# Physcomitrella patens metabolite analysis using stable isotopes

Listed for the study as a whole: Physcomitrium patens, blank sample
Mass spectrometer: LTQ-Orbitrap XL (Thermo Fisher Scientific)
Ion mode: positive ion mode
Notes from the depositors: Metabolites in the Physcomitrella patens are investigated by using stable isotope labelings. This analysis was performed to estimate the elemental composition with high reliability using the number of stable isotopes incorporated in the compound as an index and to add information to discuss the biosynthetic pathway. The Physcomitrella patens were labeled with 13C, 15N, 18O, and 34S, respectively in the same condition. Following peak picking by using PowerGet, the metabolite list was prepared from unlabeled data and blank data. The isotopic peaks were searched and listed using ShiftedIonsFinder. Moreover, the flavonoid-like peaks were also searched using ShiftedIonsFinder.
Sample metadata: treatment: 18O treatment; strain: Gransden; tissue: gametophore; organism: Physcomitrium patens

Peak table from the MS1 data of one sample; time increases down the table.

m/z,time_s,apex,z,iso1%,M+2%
1145.363,373,2.7e5,-,-,-
988.286,373,2.6e5,-,-,-
1057.836,373,2.6e5,2,95,-
919.236,373,2.0e5,1,32,-
1076.313,373,1.8e5,1,30,-
881.782,373,1.7e5,2,146,-
1145.865,373,1.5e5,-,-,-
310.113,373,1.5e5,-,-,-
871.288,373,1.3e5,1,28,-
900.760,373,1.2e5,-,-,-
695.233,375,4.8e5,1,19,11
121.072,375,3.8e5,-,-,-
1095.291,375,3.2e5,1,32,14
153.076,375,2.7e5,-,-,-
1233.391,375,2.6e5,1,39,-
505.163,375,2.1e5,-,-,-
177.072,375,1.9e5,-,-,-
177.051,375,1.6e5,-,-,-
177.073,375,1.6e5,-,-,-
988.787,375,1.5e5,-,-,-
177.053,375,1.4e5,-,-,-
420.147,377,5.4e5,-,-,-
391.072,377,5.1e5,1,9,10
217.016,377,3.7e5,-,-,-
192.087,377,3.4e5,-,-,-
216.021,377,2.4e5,1,23,-
567.127,377,2.0e5,1,10,-
367.157,378,2.9e5,-,-,-
176.067,378,2.1e5,-,-,-
220.064,378,1.6e5,-,-,-
396.118,378,1.4e5,-,-,-
205.082,380,6.8e5,1,8,-
129.066,380,6.1e5,-,-,-
857.286,380,5.6e5,-,-,-
214.051,380,2.8e5,-,-,-
207.086,380,2.6e5,-,-,-
859.291,380,1.4e5,-,-,-
173.092,380,1.4e5,-,-,-
748.262,380,1.2e5,-,-,-
603.151,380,1.2e5,-,-,-
